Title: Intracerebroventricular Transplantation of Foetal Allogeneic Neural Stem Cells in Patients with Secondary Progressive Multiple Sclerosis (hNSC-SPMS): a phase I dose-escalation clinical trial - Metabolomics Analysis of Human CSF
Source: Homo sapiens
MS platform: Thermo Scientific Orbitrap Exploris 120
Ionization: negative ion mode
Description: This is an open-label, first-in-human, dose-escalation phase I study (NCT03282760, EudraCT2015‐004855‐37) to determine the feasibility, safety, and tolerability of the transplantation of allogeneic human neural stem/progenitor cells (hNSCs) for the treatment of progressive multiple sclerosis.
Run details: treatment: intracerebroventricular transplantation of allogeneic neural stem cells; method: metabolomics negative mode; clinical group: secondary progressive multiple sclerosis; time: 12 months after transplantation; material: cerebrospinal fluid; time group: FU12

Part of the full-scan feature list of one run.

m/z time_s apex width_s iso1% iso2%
396.278 202 5.5e6 2 - -
400.307 202 2.1e6 2 - -
395.283 202 1.9e6 2 - -
715.610 202 2.8e6 1 40 10
283.264 202 1.4e6 2 20 -
403.306 202 3.2e7 2 23 3
417.322 202 1.1e8 2 26 3
393.278 202 7.9e7 2 23 31
457.226 203 1.6e7 2 27 4
509.362 203 1.7e6 4 34 -
134.895 203 3.1e6 2 - -
795.147 203 1.4e6 1 61 64
145.963 204 1.8e6 19 - -
869.166 205 9.6e6 6 75 93
896.185 205 1.4e6 6 78 -
743.193 205 4.2e6 4 63 44
833.189 205 2.7e6 6 72 -
743.139 207 3.5e7 5 70 51
779.116 207 1.3e7 3 69 84
806.135 207 2.6e6 3 71 49
893.156 208 2.0e6 4 80 62
365.265 211 2.4e6 13 20 2
671.100 212 3.2e6 2 54 36
797.126 212 3.1e6 2 64 83
941.205 214 2.9e6 7 84 94
216.854 217 1.8e6 15 - -
595.102 218 1.6e7 2 51 32
721.128 218 1.1e7 2 58 72
743.139 219 1.6e7 3 68 47
779.116 219 5.4e6 2 65 74
669.121 219 7.2e6 2 57 38
705.097 219 2.1e6 2 53 70
118.933 220 1.4e6 11 - -
671.100 220 3.3e7 2 56 38
797.126 220 1.2e7 2 68 86
116.929 221 1.4e8 15 - -
117.929 221 1.6e7 15 - -
114.934 221 7.5e6 15 - -
118.927 221 4.2e6 15 6 -
134.895 221 2.7e6 4 - -
